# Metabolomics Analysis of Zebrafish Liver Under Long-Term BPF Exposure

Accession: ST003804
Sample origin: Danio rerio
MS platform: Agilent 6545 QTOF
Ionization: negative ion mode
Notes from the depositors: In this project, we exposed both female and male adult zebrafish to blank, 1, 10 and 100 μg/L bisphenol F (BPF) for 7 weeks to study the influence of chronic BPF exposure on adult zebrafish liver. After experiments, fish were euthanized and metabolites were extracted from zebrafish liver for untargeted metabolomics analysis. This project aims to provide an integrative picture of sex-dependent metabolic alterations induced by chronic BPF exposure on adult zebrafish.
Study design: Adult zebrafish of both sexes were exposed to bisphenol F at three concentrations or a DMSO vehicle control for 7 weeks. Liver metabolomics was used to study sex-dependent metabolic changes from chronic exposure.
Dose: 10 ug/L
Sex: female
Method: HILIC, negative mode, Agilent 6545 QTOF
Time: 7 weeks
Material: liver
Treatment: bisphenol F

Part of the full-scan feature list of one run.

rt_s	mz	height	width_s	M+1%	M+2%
56	388.3	1.8e3	6	-	-
56	590.4	9.1e2	7	-	-
56	497.3	7.7e2	6	-	-
56	381.3	6.6e2	6	-	-
56	383.4	4.7e2	4	-	-
57	362.2	6.3e3	7	20	-
57	309.3	5.0e3	4	22	12
57	605.4	4.9e3	5	35	9
57	229.1	4.6e3	6	12	-
57	386.2	1.6e3	6	-	-
57	408.2	9.8e2	6	-	-
57	719.5	9.2e2	5	49	-
57	337.3	9.0e2	9	-	-
57	591.4	7.7e2	8	-	-
57	370.0	7.6e2	7	-	-
57	390.3	7.1e2	6	-	-
57	360.2	5.6e2	5	-	-
57	655.4	4.9e2	4	-	-
58	327.2	4.4e5	6	9	12
58	281.3	2.6e5	6	13	22
58	883.5	6.3e4	5	37	-
58	834.5	2.3e4	5	40	16
58	885.6	2.2e4	5	34	7
58	513.3	1.8e4	5	24	-
58	806.5	1.3e4	5	41	21
58	253.2	6.7e3	3	-	-
58	331.3	4.0e3	6	20	-
58	307.3	3.2e3	7	23	28
58	305.2	2.8e3	7	18	-
58	909.6	1.8e3	5	46	-
58	267.2	1.7e3	4	-	-
58	832.5	1.4e3	5	59	-
58	271.2	1.1e3	6	-	-
58	907.5	1.0e3	5	51	-
58	903.5	9.9e2	6	-	-
58	911.6	8.9e2	5	-	-
58	355.3	8.0e2	7	-	-
58	357.3	7.7e2	6	-	-
58	349.3	7.1e2	5	-	-
58	820.5	6.7e2	7	-	-
58	297.3	5.3e2	6	-	-
58	315.2	5.2e2	4	-	-
59	255.2	2.0e5	7	11	1
59	279.2	1.5e5	7	13	-
59	301.2	8.8e4	6	13	16
59	881.5	4.5e4	5	38	-
59	855.5	1.0e4	6	42	-
59	277.2	6.6e3	7	15	-
59	857.5	5.1e3	6	40	17
59	879.5	4.5e3	6	46	-
59	269.3	2.0e3	6	-	-
59	454.2	1.4e3	6	31	-
59	305.2	1.3e3	7	-	-
59	275.2	1.1e3	8	-	-
59	869.5	1.0e3	9	40	-
59	905.5	8.9e2	6	55	-
59	378.2	8.4e2	7	-	-
59	325.2	6.2e2	7	-	-
59	299.3	5.6e2	6	-	-
59	871.5	5.6e2	6	-	-
59	527.3	5.5e2	7	-	-
59	297.2	5.3e2	7	-	-
59	343.2	5.3e2	5	-	-
59	877.5	5.2e2	4	-	-
59	621.4	4.8e2	5	-	-
60	241.2	1.3e3	9	-	-
60	654.3	8.0e2	5	-	-
60	269.2	7.3e2	7	-	-
60	555.3	6.1e2	6	-	-
60	483.3	6.0e2	6	-	-
60	251.2	5.6e2	7	-	-
61	515.3	1.4e5	6	20	4
61	293.2	7.3e4	5	12	2
61	429.4	9.8e3	5	25	4
61	697.3	6.4e3	4	31	-
61	227.2	2.7e3	8	16	-
61	283.2	2.1e3	6	-	-
61	536.5	8.6e2	5	-	-
61	236.1	7.9e2	5	-	-
61	221.2	5.8e2	7	-	-
61	313.1	4.9e2	10	-	-
62	254.2	1.2e3	8	-	-
62	501.3	7.7e2	7	-	-
63	790.5	2.2e4	7	35	17
63	788.5	1.0e4	7	37	-
63	199.2	1.1e3	7	-	-
64	762.5	4.3e4	7	35	-
64	764.5	1.6e4	7	31	14
64	736.5	7.0e3	7	37	21
64	786.5	5.9e3	7	43	-
64	914.6	2.1e3	8	49	-
64	938.6	2.0e3	8	56	-
64	746.5	1.8e3	7	-	-
64	940.6	1.6e3	8	51	28
64	920.6	1.5e3	8	47	-
64	874.6	1.4e3	7	55	-
64	760.5	1.2e3	7	53	-
64	239.1	9.8e2	8	-	-
64	776.5	9.6e2	7	54	-
64	814.5	9.0e2	9	47	-
64	716.5	5.9e2	5	-	-
65	866.6	3.7e5	7	46	20
65	892.6	4.9e4	7	39	-
65	894.6	2.5e4	6	34	8
65	890.6	2.4e4	7	38	-
65	850.6	2.2e4	7	39	27
65	844.6	1.3e4	7	36	-
65	864.5	1.0e4	8	47	-
65	846.6	9.1e3	7	36	10
65	824.5	3.5e3	8	48	-
65	912.5	3.2e3	7	50	-
65	880.6	2.6e3	7	57	-
65	876.6	2.6e3	7	49	-
65	878.6	2.1e3	7	41	-
65	888.5	1.5e3	7	48	-
65	916.6	1.0e3	8	52	-
65	834.6	9.7e2	8	41	-
65	545.3	8.4e2	6	-	-
65	918.6	8.4e2	7	49	-
65	830.6	8.1e2	8	45	-
66	820.6	1.0e5	7	36	6
66	840.5	5.7e4	6	36	27
66	818.6	3.4e4	7	34	-
66	157.1	1.0e4	6	8	-
66	804.6	6.3e3	7	35	16
66	848.6	3.6e3	7	38	-
66	816.5	2.7e3	9	44	-
66	802.6	2.1e3	6	43	-
66	826.6	1.5e3	8	32	-
66	828.6	1.1e3	8	55	-
66	794.6	1.0e3	7	35	-
66	248.1	7.9e2	7	-	-
66	838.5	7.7e2	10	-	-
66	832.6	6.5e2	8	-	-
66	862.5	5.4e2	8	-	-
67	171.1	8.2e3	7	11	-
67	364.2	6.0e2	8	-	-
68	165.0	1.3e3	6	-	-
69	143.1	2.3e3	5	-	-
69	545.3	1.1e3	6	34	-
69	183.0	6.8e2	19	-	-
69	92.0	6.1e2	43	-	-
70	531.3	1.5e6	8	28	7
70	529.3	4.5e3	14	30	-
71	113.0	1.7e4	5	-	-
71	498.3	5.8e3	6	24	-
71	69.0	2.5e3	5	-	-
71	114.9	1.6e3	7	-	-
72	763.6	3.3e3	7	42	13
72	220.1	3.0e3	6	-	-
72	185.0	1.8e3	7	-	-
72	87.0	5.9e2	45	-	-
72	129.1	1.0e3	6	-	-
73	568.3	1.4e3	6	-	-
73	262.1	6.8e2	5	-	-
73	333.1	5.3e2	4	-	-
74	524.3	1.5e4	5	24	11
74	610.4	3.4e3	5	27	-
74	617.3	2.7e3	5	30	-
74	129.1	2.6e3	6	-	-
74	619.3	2.3e3	6	31	-
74	279.2	1.7e3	6	-	-
74	599.3	1.6e3	5	-	-
74	486.3	1.6e3	5	-	-
74	484.3	1.5e3	5	-	-
74	506.3	1.3e3	5	-	-
75	584.4	6.9e4	4	18	3
75	628.3	4.1e4	5	24	14
75	480.3	2.0e4	4	19	4
75	568.3	3.9e3	4	28	-
75	612.3	2.1e3	5	36	-
75	437.3	1.5e3	5	-	-
75	608.4	1.5e3	5	-	-
75	597.3	1.3e3	5	-	-
75	460.3	9.6e2	4	-	-
75	500.3	8.4e2	5	-	-
75	606.3	7.6e2	4	-	-
75	352.3	5.2e2	36	-	-
76	556.3	5.3e5	4	23	3
76	582.3	9.2e4	5	20	-
76	580.3	3.4e4	4	19	-
76	540.3	3.3e4	4	20	-
76	452.3	1.5e4	4	18	-
76	409.2	1.2e4	4	16	-
76	602.3	6.4e3	5	26	24
76	478.3	4.8e3	5	23	-
76	566.3	4.6e3	5	26	-
76	570.3	4.2e3	4	27	-
76	547.3	2.4e3	5	31	-
76	435.2	2.4e3	5	-	-
76	564.3	1.9e3	4	-	-
76	476.3	1.7e3	4	-	-
76	242.1	1.5e3	5	-	-
76	237.1	1.2e3	9	-	-
76	392.2	9.8e2	4	-	-
76	569.3	9.8e2	6	-	-
76	433.2	8.2e2	4	-	-
76	571.3	8.1e2	4	-	-
76	213.1	8.0e2	4	-	-
76	75.0	7.1e2	43	-	-
76	121.0	5.5e2	44	-	-
77	91.0	1.4e4	44	-	-
77	514.3	9.7e3	4	-	-
77	103.0	3.6e3	5	-	-
77	554.3	2.6e3	4	-	-
77	115.1	2.2e3	4	-	-
77	228.0	1.4e3	5	25	-
77	134.0	1.1e3	3	-	-
77	101.1	6.6e2	6	-	-
77	277.1	6.3e2	5	-	-
77	125.9	6.1e2	28	-	-
78	123.9	7.5e2	18	-	-
80	169.1	1.1e3	9	-	-
80	215.1	5.9e2	8	-	-
80	184.1	5.3e2	10	-	-
80	89.0	5.2e2	10	-	-
81	214.0	6.7e2	6	-	-
82	84.0	2.0e3	15	-	-
82	173.0	1.3e3	11	-	-
83	705.3	2.3e3	11	36	21
83	742.4	5.6e2	14	-	-
87	560.9	5.0e2	25	-	-
91	194.9	1.4e3	29	-	-
97	157.1	5.4e2	34	-	-
98	337.9	4.2e3	83	-	-
98	339.9	1.6e3	72	-	-
99	293.2	7.4e2	21	-	-
101	840.5	9.0e2	12	52	-
101	136.0	7.6e2	16	-	-
101	297.2	7.5e2	19	-	-
101	101.0	7.3e2	9	-	-
101	790.5	7.1e2	12	-	-
101	258.9	6.6e2	11	-	-
101	890.5	4.7e2	13	-	-
102	820.6	2.8e3	11	46	12
102	892.6	8.9e2	12	44	-
102	762.5	8.1e2	12	-	-
102	213.1	6.3e2	9	-	-
102	199.0	6.0e2	13	-	-
102	764.5	5.2e2	10	-	-
102	883.5	5.2e2	12	-	-
103	866.5	5.3e3	11	48	-
103	311.2	1.6e3	30	22	-
103	818.5	8.7e2	11	56	-
104	531.3	5.0e4	8	21	5
104	742.4	6.5e2	9	-	-
104	850.6	5.7e2	11	61	-
105	166.1	7.8e3	11	7	6
105	242.0	1.5e3	9	-	-
105	325.2	1.3e3	31	25	-
105	339.2	7.9e2	30	-	-
105	97.0	6.7e2	52	-	-
106	116.9	3.4e3	14	-	-
106	183.0	1.5e3	14	-	-
106	87.0	6.6e2	7	-	-
106	238.1	5.8e2	9	-	-
106	256.1	4.7e2	19	-	-
107	249.0	1.1e5	18	1	-
107	114.9	5.2e3	13	-	-
107	113.0	1.9e3	14	-	-
107	101.0	6.4e2	14	-	-
108	228.0	5.6e3	5	-	-
108	237.1	3.1e3	5	17	16
108	238.1	7.1e2	7	-	-
109	582.3	2.2e4	4	20	-
109	584.4	1.4e4	4	20	-
109	628.3	4.5e3	4	27	15
109	566.3	1.7e3	4	-	-
109	568.3	1.4e3	3	-	-
109	435.2	9.9e2	4	-	-
110	556.3	2.4e5	4	20	2
110	452.3	1.8e4	4	-	-
110	480.3	1.7e4	4	18	-
110	540.3	1.6e4	4	21	-
110	580.3	8.4e3	4	23	-
110	547.3	8.2e3	4	24	-
110	524.3	8.1e3	4	24	-
110	617.3	7.3e3	4	-	-
110	409.2	5.6e3	4	-	-
110	619.3	5.1e3	3	-	-
110	478.3	4.4e3	4	-	-
110	599.3	3.9e3	3	-	-
110	129.0	3.3e3	4	-	-
110	597.3	3.1e3	3	-	-
110	498.3	2.7e3	4	-	-
110	101.1	2.1e3	5	-	-
110	602.3	1.7e3	4	-	-
110	99.0	1.2e3	4	-	-
110	248.1	9.5e2	6	-	-
110	578.3	7.7e2	4	-	-
110	466.3	7.3e2	4	-	-
110	517.3	6.8e2	7	-	-
110	85.0	6.3e2	4	-	-
110	144.0	6.0e2	5	-	-
111	514.3	4.2e4	4	19	-
111	121.0	3.5e4	4	-	-
111	91.0	1.1e4	120	-	-
111	117.1	4.7e3	3	-	-
111	316.3	4.5e3	4	-	-
111	568.3	2.6e3	4	-	-
111	215.0	1.2e3	7	-	-
111	496.3	1.1e3	4	-	-
111	157.1	7.0e2	88	-	-
112	210.0	8.3e2	4	-	-
112	190.1	5.3e2	4	-	-
113	134.0	2.2e3	5	-	-
113	134.0	1.3e3	5	-	-
114	280.1	2.7e3	6	14	-
114	465.3	6.9e2	9	-	-
116	95.0	1.2e4	146	-	-
116	556.4	1.6e3	7	32	-
117	143.1	6.1e2	44	-	-
118	177.0	9.3e2	9	-	-
119	234.1	2.1e3	9	-	-
120	145.0	4.5e3	9	9	-
120	115.1	7.1e2	27	-	-
120	127.0	6.2e2	10	-	-
121	325.2	6.9e2	40	-	-
122	87.0	9.0e2	22	-	-
123	498.3	3.2e3	9	27	-
123	672.3	6.1e2	8	-	-
127	111.0	1.4e3	9	-	-
128	83.0	9.9e2	31	-	-
128	330.1	5.2e2	15	-	-
130	85.0	5.6e2	17	-	-
130	85.0	4.7e2	24	-	-
131	539.3	6.1e2	15	-	-
131	208.9	4.8e2	35	-	-
132	210.0	2.2e3	10	-	-
133	111.0	1.9e3	8	-	-
133	185.0	1.2e3	10	-	-
134	173.0	1.9e3	36	-	-
134	115.1	6.6e2	8	-	-
134	87.0	5.1e2	29	-	-
135	103.0	4.1e3	11	-	-
138	101.0	5.8e2	15	-	-
138	537.2	4.9e2	14	-	-
145	194.9	1.6e3	40	18	-
145	115.1	6.6e2	11	-	-
145	336.9	5.7e2	39	-	-
146	195.0	1.8e3	6	16	-
147	101.1	4.7e2	21	-	-
153	220.1	4.8e2	15	-	-
155	236.0	1.2e3	13	-	-
159	357.1	5.1e2	16	-	-
162	143.1	5.0e2	11	-	-
164	89.0	9.3e2	9	-	-
164	144.0	6.2e2	16	-	-
166	221.0	2.0e3	14	-	-
166	117.0	1.5e3	14	-	-
166	87.0	5.4e2	19	-	-
168	89.0	1.1e3	7	-	-
168	266.1	9.2e2	13	-	-
169	166.0	7.2e3	14	5	6
169	263.0	2.0e3	14	-	-
170	134.0	5.6e3	13	6	-
172	115.1	7.8e2	21	-	-
176	91.0	9.1e2	11	-	-
179	143.1	5.5e2	14	-	-
180	89.0	2.8e3	7	-	-
180	87.0	5.8e2	49	-	-
182	210.0	9.0e3	17	8	-
182	196.0	8.8e3	14	-	-
185	143.1	5.2e2	11	-	-
185	101.1	4.7e2	42	-	-
186	103.0	9.8e2	20	-	-
188	75.0	6.4e2	116	-	-
189	89.0	1.1e4	8	4	-
189	197.0	8.9e2	19	-	-
190	111.0	3.3e3	11	-	-
190	243.1	6.9e2	10	-	-
192	89.0	1.1e4	5	4	-
194	218.1	3.5e3	21	11	-
195	375.1	1.1e3	14	-	-
196	171.0	6.5e2	84	-	-
197	92.0	6.3e2	124	-	-
199	177.0	1.4e3	22	-	-
199	145.0	1.3e3	19	-	-
200	115.1	7.3e2	54	-	-
200	143.1	5.1e2	22	-	-
201	160.1	1.3e3	26	-	-
203	73.0	6.1e2	26	-	-
204	169.0	1.8e3	20	-	-
204	135.0	9.8e2	8	-	-
204	127.0	6.5e2	20	-	-
208	166.1	2.9e3	136	-	-
213	154.0	1.5e3	29	-	-
214	326.0	1.4e3	23	-	-
215	153.0	1.3e3	27	-	-
215	157.1	5.9e2	34	-	-
219	152.0	4.0e4	27	-	-
219	89.0	1.2e3	7	-	-
229	344.0	2.3e3	21	12	-
229	111.0	7.4e2	23	-	-
230	149.0	1.1e3	38	-	-
230	71.0	5.3e2	27	-	-
231	173.0	1.7e3	19	-	-
232	129.0	2.9e3	21	-	-
232	164.1	2.6e3	15	13	-
232	99.0	1.8e3	19	-	-
